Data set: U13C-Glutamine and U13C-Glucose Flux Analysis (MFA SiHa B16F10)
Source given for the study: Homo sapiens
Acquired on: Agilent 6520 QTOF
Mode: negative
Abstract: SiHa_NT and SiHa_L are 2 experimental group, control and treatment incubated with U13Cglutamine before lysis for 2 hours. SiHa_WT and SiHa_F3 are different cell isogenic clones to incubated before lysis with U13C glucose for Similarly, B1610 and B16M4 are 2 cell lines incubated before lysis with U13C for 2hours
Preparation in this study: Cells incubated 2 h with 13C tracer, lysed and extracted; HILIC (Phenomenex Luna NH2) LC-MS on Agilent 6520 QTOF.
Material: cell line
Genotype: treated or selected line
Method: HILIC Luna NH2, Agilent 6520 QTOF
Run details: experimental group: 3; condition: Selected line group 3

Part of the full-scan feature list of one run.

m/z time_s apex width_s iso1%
465.029 954 4.7e3 18 -
421.065 955 3.8e4 16 14
288.006 955 9.2e3 21 15
351.971 955 6.4e3 18 -
676.063 955 5.5e3 14 19
443.047 956 2.1e4 17 -
78.961 956 1.5e4 22 -
192.019 956 9.4e3 17 -
654.082 956 7.5e3 14 17
96.971 957 1.2e4 21 -
327.998 957 9.8e3 23 -
365.977 957 5.6e3 23 -
247.986 957 5.5e3 18 -
198.957 957 5.4e3 19 -
459.021 957 5.3e3 18 -
487.011 957 4.4e3 20 -
502.988 957 4.1e3 20 -
232.012 958 2.7e4 23 -
120.982 958 7.7e3 22 -
481.011 958 4.6e3 11 -
349.981 958 3.9e3 26 -
343.974 959 8.3e3 26 -
240.000 962 3.9e3 27 -
117.018 963 7.7e3 23 -
613.130 964 1.9e4 25 -
236.990 964 1.0e4 26 -
134.021 964 7.3e3 14 -
238.997 964 5.2e3 24 -
135.023 965 1.3e4 18 -
115.005 965 8.4e3 20 -
133.016 966 3.4e4 20 -
136.026 966 1.2e4 20 -
137.028 967 4.8e3 28 -
628.056 969 1.1e4 20 27
634.077 970 5.5e3 19 -
636.084 970 4.1e3 19 -
612.095 971 2.6e4 22 -
302.535 971 7.8e3 21 -
644.031 971 5.4e3 18 24
650.045 971 4.8e3 17 -
633.073 971 3.9e3 19 -
598.067 972 6.2e3 18 29
305.046 973 4.1e3 27 -
593.050 974 1.9e4 19 15
575.081 974 6.2e3 20 -
426.084 975 7.4e3 21 -
617.112 975 6.5e3 22 -
615.077 975 4.9e3 14 -
528.062 975 4.4e3 18 -
314.967 975 4.2e3 28 -
569.070 975 3.8e3 20 -
576.085 976 2.9e4 20 26
565.049 976 1.4e4 20 23
609.035 976 1.0e4 13 -
285.034 976 7.0e3 22 -
447.063 976 6.6e3 20 -
427.082 976 6.2e3 19 28
248.978 976 4.4e3 20 -
571.069 977 9.6e4 20 13
614.107 977 2.0e4 22 -
611.091 977 1.8e4 22 -
329.973 977 9.7e3 13 -
568.061 977 6.2e3 21 -
619.119 977 5.3e3 23 -
606.075 978 5.6e4 22 21
425.081 978 3.2e4 20 -
174.017 978 2.4e4 17 -
578.091 978 9.1e3 20 45
215.974 978 5.1e3 12 -
255.114 978 4.0e3 14 -
570.066 979 1.0e4 20 -
251.995 979 6.4e3 16 -
216.982 982 1.1e4 16 13
523.048 982 3.8e3 14 30
274.895 983 8.5e3 23 -
259.023 983 4.3e3 23 -
174.944 984 1.1e4 7 6
334.864 984 6.8e3 20 -
96.966 984 5.7e3 18 -
216.913 985 4.1e3 12 -
252.915 986 1.5e4 11 -
350.840 986 4.4e3 20 21
118.943 987 7.0e3 18 -
290.871 987 6.3e3 20 -
254.907 987 3.9e3 15 -
134.918 988 4.1e3 17 -
288.951 989 8.7e3 10 15
265.043 990 1.4e4 20 -
328.052 992 4.1e3 24 34
323.030 994 7.5e3 16 17
346.057 995 9.7e3 19 17
156.949 1001 5.7e3 30 -
649.101 1016 7.1e3 22 -
633.127 1018 7.8e3 22 -
611.145 1022 3.8e4 21 28
308.080 1023 5.0e3 25 -
305.069 1024 1.1e4 22 31
176.940 1025 4.1e3 17 -
234.915 1026 2.2e4 16 -
263.007 1026 1.3e4 23 15
307.080 1026 6.5e3 24 -
312.891 1027 1.1e4 15 19
252.925 1027 1.1e4 15 -
294.884 1027 6.8e3 19 -
216.927 1027 4.4e3 19 -
390.862 1027 3.8e3 9 22
174.949 1028 4.3e4 24 5
330.896 1028 5.9e3 17 -
352.858 1029 5.2e3 35 -
256.896 1029 4.3e3 24 -
338.893 1030 4.0e3 25 -
286.913 1033 4.0e3 34 -
247.056 1035 4.0e3 15 -
272.881 1039 1.1e4 16 -
194.910 1043 2.1e4 8 -
116.930 1045 4.5e3 16 -
310.901 1050 4.7e3 10 -
138.941 1053 4.1e3 172 -
685.202 1068 4.1e3 22 40
220.889 1075 4.8e3 130 -
295.986 1075 4.4e3 16 -
270.882 1078 9.9e3 62 -
188.905 1078 4.9e3 188 -
194.939 1079 6.6e3 45 -
176.983 1084 4.1e3 92 -
193.028 1092 4.5e4 20 -
195.035 1092 2.1e4 19 -
196.038 1092 1.4e4 19 -
197.042 1092 4.5e3 12 -
113.018 1092 4.4e3 19 -
191.021 1093 7.2e4 20 18
197.039 1093 4.6e3 20 -
194.031 1094 2.3e4 20 -
111.011 1095 4.7e3 21 -
187.997 1105 6.0e3 19 -
114.928 1109 4.9e3 225 -
270.931 1110 4.6e3 42 -
440.133 1116 2.4e4 20 24
402.011 1116 4.7e3 21 -
192.905 1117 9.7e3 303 -
308.839 1118 3.9e3 84 -
248.871 1127 5.3e3 207 -
402.996 1131 8.4e3 21 17
408.013 1132 4.2e3 20 -
270.933 1136 4.3e3 48 -
214.911 1136 3.9e3 15 -
426.023 1137 3.3e4 19 -
132.938 1138 9.5e3 230 -
463.979 1138 7.3e3 21 18
431.039 1138 5.5e3 18 32
427.026 1140 4.5e3 19 -
214.913 1141 4.2e3 148 -
210.916 1152 1.4e4 334 -
212.913 1158 4.2e3 255 -
366.992 1171 4.5e3 19 -
345.011 1173 2.0e4 21 -
382.966 1173 9.2e3 21 -
270.882 1181 1.2e4 174 -
294.893 1203 5.6e3 7 -
194.938 1206 6.5e3 91 -
194.937 1214 6.3e3 16 -
286.913 1222 4.2e3 97 -
410.564 1227 4.3e3 25 53
194.940 1231 6.3e3 12 -
519.932 1240 6.9e3 23 -
481.978 1242 1.3e4 20 -
402.012 1243 7.7e3 22 -
306.078 1245 2.2e4 194 -
214.914 1254 5.1e3 85 -
424.978 1254 3.9e3 18 -
402.996 1255 2.0e4 21 -
504.944 1255 7.9e3 20 -
542.913 1255 4.8e3 23 -
520.916 1256 1.6e4 22 16
487.979 1256 1.6e4 22 35
440.944 1256 4.4e3 14 -
525.934 1257 7.0e3 21 50
194.937 1257 6.4e3 57 -
489.985 1257 5.5e3 25 -
482.962 1258 3.6e4 22 14
408.012 1258 1.0e4 24 30
524.923 1259 5.2e3 22 -
311.904 1260 4.6e3 17 -
158.927 1266 4.4e3 32 -
543.944 1268 3.6e4 22 15
511.005 1268 1.7e4 22 -
505.989 1269 1.0e5 20 14
581.900 1269 5.6e3 25 -
426.023 1270 3.8e4 23 16
547.945 1270 1.1e4 21 -
431.039 1270 7.2e3 22 -
549.955 1270 5.0e3 23 -
527.969 1271 1.7e4 22 -
548.958 1271 8.4e3 22 -
448.004 1271 7.0e3 23 -
603.909 1271 4.9e3 21 29
565.944 1272 1.1e4 21 21
512.006 1272 5.9e3 21 36
393.962 1274 7.1e3 19 -
413.863 1282 4.6e3 22 -
270.882 1283 8.9e3 24 -
330.849 1297 4.0e3 124 -
194.938 1298 6.3e3 31 -
270.882 1300 9.3e3 130 -
207.070 1308 6.7e3 10 -
442.017 1320 4.4e3 23 25
521.983 1321 6.9e3 23 21
194.936 1326 5.4e3 4 -
413.861 1327 4.8e3 46 -
380.906 1332 6.1e3 264 -
259.922 1342 4.7e3 346 -
413.865 1346 5.1e3 7 -
440.873 1348 1.8e4 320 -
194.939 1348 6.9e3 260 -
330.849 1351 4.3e3 270 -
337.899 1354 2.9e4 379 -
439.877 1360 8.4e3 280 -
258.922 1364 2.3e4 399 -
441.873 1366 6.3e3 269 -
442.871 1366 4.4e3 259 -
499.843 1370 5.4e3 349 -
257.926 1371 6.4e3 379 -
336.900 1373 1.2e5 377 -
339.898 1373 4.1e3 369 -
622.823 1376 4.1e3 201 -
413.859 1378 5.5e3 28 -
520.849 1381 5.7e3 331 -
500.840 1382 1.1e4 353 -
579.816 1382 7.8e3 348 -
338.898 1384 2.1e4 377 -
517.852 1385 9.2e3 352 -
518.850 1386 2.0e4 353 -
318.889 1386 8.3e3 373 -
335.903 1389 2.9e4 378 -
501.840 1396 4.5e3 350 -
519.850 1398 7.7e3 352 -
577.820 1401 7.6e3 347 -
413.858 1405 5.1e3 18 -
578.817 1410 1.7e4 352 -
682.790 1410 4.8e3 247 -
638.783 1425 6.4e3 313 -
596.819 1432 4.6e3 230 -
580.815 1433 5.7e3 336 -
314.880 1434 4.1e3 130 -
760.767 1438 3.9e3 299 -
413.855 1443 5.6e3 26 -
413.874 1450 5.5e3 15 -
413.826 1450 5.4e3 15 -
413.853 1451 5.1e3 8 -
398.864 1459 1.8e4 374 -
656.793 1468 7.0e3 318 -
399.864 1473 4.1e3 370 -
396.866 1475 7.8e4 376 -
138.937 1482 3.9e3 425 -
416.874 1483 4.9e3 349 -
413.852 1493 5.5e3 14 -
413.851 1512 5.5e3 7 -
314.878 1522 4.0e3 49 -
413.874 1526 6.1e3 24 -
186.975 1538 4.6e3 427 -
137.937 1539 4.5e3 335 -
476.841 1540 1.7e4 342 -
414.874 1541 2.0e4 372 -
136.938 1542 4.0e4 510 -
475.843 1542 2.1e4 340 -
456.833 1542 2.0e4 348 -
275.882 1542 4.4e3 147 -
395.869 1543 1.9e4 372 -
458.831 1543 6.0e3 340 -
474.843 1545 6.0e4 341 -
455.836 1545 5.3e3 335 -
413.826 1547 6.5e3 69 -
413.874 1554 5.5e3 10 -
536.808 1558 9.4e3 284 -
457.832 1558 8.0e3 342 -
413.851 1560 6.1e3 24 -
397.866 1561 2.2e4 375 -
415.875 1568 6.5e3 372 -
535.809 1582 1.1e4 322 -
473.846 1587 1.5e4 341 -
477.841 1588 4.6e3 341 -
174.957 1593 2.2e4 489 -
156.947 1593 1.3e4 518 -
413.873 1593 6.0e3 46 -
552.818 1595 9.4e3 243 43
194.940 1597 4.0e3 72 -
534.810 1598 2.6e4 317 -
312.900 1600 8.9e3 282 -
173.959 1601 2.8e4 476 -
214.915 1601 6.5e3 396 -
533.813 1602 6.3e3 311 -
594.777 1603 6.9e3 228 -
172.959 1604 2.6e5 524 -
274.882 1604 1.8e4 346 -
612.786 1604 5.0e3 209 -
310.903 1605 4.6e4 259 23
412.826 1605 2.1e4 293 33
491.802 1607 4.2e3 165 -
154.949 1608 1.7e5 502 -
292.893 1608 1.1e5 284 -
352.859 1608 3.4e4 229 27
293.892 1608 2.4e4 271 -
234.923 1608 1.2e4 474 13
196.906 1608 5.1e3 182 -
432.834 1608 4.4e3 214 -
492.801 1608 3.9e3 162 -
155.948 1609 1.8e4 484 -
430.836 1609 1.6e4 196 -
371.869 1609 1.0e4 217 -
372.868 1609 9.1e3 207 -
490.802 1610 1.1e4 188 -
294.891 1611 1.9e4 263 -
233.925 1611 1.4e4 374 -
370.869 1612 4.0e4 209 -
550.769 1612 5.2e3 164 -
232.926 1613 8.9e4 379 -
431.836 1613 5.3e3 182 -
137.938 1614 4.7e3 72 -
235.184 1626 8.9e3 20 -
248.974 1627 6.6e3 28 -
414.867 1628 5.7e3 10 -
427.003 1628 3.8e3 18 33
289.059 1629 3.7e4 18 22
349.026 1629 5.3e3 20 -
271.103 1630 6.0e4 18 20
211.082 1630 4.3e4 18 17
349.076 1631 4.5e3 14 29
59.017 1632 3.6e4 19 -
93.037 1632 2.2e4 18 8
227.204 1635 8.9e3 20 -
265.150 1639 1.7e4 19 14
312.987 1639 4.4e3 248 26
345.113 1642 6.7e3 13 32
285.100 1643 2.9e4 20 24
345.118 1643 7.3e3 20 -
255.235 1643 5.0e3 21 -
283.266 1655 9.8e3 23 22
286.913 1660 5.0e3 195 -
359.119 1661 5.8e3 21 37
467.157 1663 4.5e3 14 -
405.157 1665 1.4e5 22 31
465.170 1665 3.1e4 24 37
543.101 1665 1.2e4 27 44
441.134 1666 1.9e4 22 35
306.078 1670 3.8e3 107 -
578.817 1680 3.8e3 122 -
414.875 1681 8.8e3 160 -
263.006 1688 1.6e4 240 18
479.176 1689 7.1e3 29 45
518.850 1693 4.5e3 173 -
816.575 1698 4.3e3 48 -
440.873 1702 4.9e3 174 -
194.906 1708 3.9e3 101 -
332.271 1712 7.2e3 50 -
391.290 1718 3.1e4 50 30
409.245 1718 6.7e3 55 41
331.269 1719 2.9e4 50 -
601.234 1720 4.6e3 38 31
599.232 1724 1.9e4 40 49
635.209 1724 5.1e3 33 -
768.554 1724 4.6e3 85 -
389.310 1778 2.2e4 66 32
744.555 1780 3.5e4 96 -
329.289 1780 7.4e3 62 -
746.561 1781 5.3e3 93 -
745.558 1790 1.6e4 97 -
918.521 1797 4.5e3 97 -
770.570 1826 4.4e3 146 -
194.905 1828 4.0e3 39 -
289.059 1838 4.0e3 398 31
194.906 1872 3.9e3 53 -
849.609 1874 5.3e3 136 -
846.623 1887 1.2e4 140 -
848.607 1888 1.0e4 133 -
729.562 1891 6.3e3 104 -
847.626 1893 6.0e3 135 -
247.045 1900 4.2e3 16 -
728.559 1901 1.3e4 105 -
247.044 1958 4.5e3 188 -
247.043 2055 4.4e3 113 -
